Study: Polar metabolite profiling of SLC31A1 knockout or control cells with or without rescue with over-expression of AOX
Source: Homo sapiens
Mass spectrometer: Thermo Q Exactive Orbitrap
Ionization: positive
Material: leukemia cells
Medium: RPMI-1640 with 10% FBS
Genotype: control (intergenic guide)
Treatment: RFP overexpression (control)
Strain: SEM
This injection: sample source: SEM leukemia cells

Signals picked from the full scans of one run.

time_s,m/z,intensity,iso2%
97,820.579,1.8e5,-
97,92.732,1.7e5,-
97,84.731,1.7e5,-
97,85.398,1.7e5,-
97,89.840,1.6e5,-
97,392.254,1.6e5,-
97,87.287,1.6e5,-
97,728.517,1.5e5,-
97,79.841,1.5e5,-
97,778.531,1.5e5,-
97,208.170,1.5e5,-
97,502.041,1.4e5,-
97,354.336,1.4e5,-
97,92.956,1.4e5,-
97,88.288,1.3e5,-
97,86.950,1.3e5,-
97,81.170,1.2e5,-
97,322.294,1.1e5,-
97,90.290,1.1e5,-
97,740.554,1.1e5,-
97,299.161,1.1e5,-
97,173.133,1.0e5,-
97,89.729,1.0e5,-
97,463.364,1.0e5,-
97,191.143,9.7e4,-
97,764.552,8.9e4,-
97,89.952,8.1e4,-
97,758.214,8.0e4,-
97,92.620,8.0e4,-
97,93.068,7.7e4,-
97,85.842,7.7e4,-
97,86.727,7.6e4,-
97,81.616,7.2e4,-
97,90.401,7.1e4,-
97,848.606,7.1e4,-
97,78.615,7.0e4,-
97,714.538,6.5e4,-
97,377.165,6.4e4,-
98,275.112,3.6e5,-
98,773.617,3.4e5,-
98,818.600,3.4e5,-
98,863.623,3.1e5,-
98,822.632,3.1e5,-
98,824.611,2.5e5,-
98,421.317,2.4e5,-
98,184.069,1.9e5,-
98,78.173,1.7e5,-
98,308.279,1.6e5,-
98,401.206,1.6e5,-
98,78.503,1.4e5,-
98,84.283,1.4e5,-
98,664.525,1.2e5,-
98,82.951,1.1e5,-
98,237.112,1.1e5,-
98,293.175,1.0e5,-
98,712.522,9.9e4,-
98,397.178,9.4e4,-
98,190.145,9.2e4,-
98,88.624,6.5e4,-
98,85.174,5.9e4,-
99,690.536,3.3e5,-
99,776.573,2.9e5,-
99,87.398,2.6e5,-
99,294.227,2.1e5,-
99,81.392,2.1e5,-
99,327.007,2.0e5,-
99,387.192,1.9e5,-
99,368.263,1.9e5,-
99,277.200,1.5e5,-
99,692.517,1.4e5,-
99,179.126,1.4e5,-
99,291.253,1.4e5,-
99,125.000,1.3e5,-
99,82.955,1.2e5,-
99,294.263,1.2e5,-
99,277.237,1.1e5,-
99,818.636,9.5e4,-
99,331.002,9.4e4,-
99,678.465,9.3e4,-
99,159.065,9.3e4,-
99,354.248,9.3e4,-
99,415.210,9.1e4,-
99,256.227,7.1e4,-
101,530.288,3.3e5,-
101,264.159,2.6e5,-
101,821.620,2.5e5,-
101,760.634,2.0e5,-
101,293.196,2.0e5,-
101,87.734,1.4e5,-
101,310.222,1.2e5,-
101,785.644,1.1e5,-
101,195.138,1.1e5,-
101,676.447,8.9e4,-
101,756.579,7.0e4,-
101,269.211,6.1e4,-
102,229.199,3.5e5,-
102,689.553,2.5e5,-
102,239.128,1.7e5,-
102,380.330,1.1e5,-
104,731.602,2.6e5,-
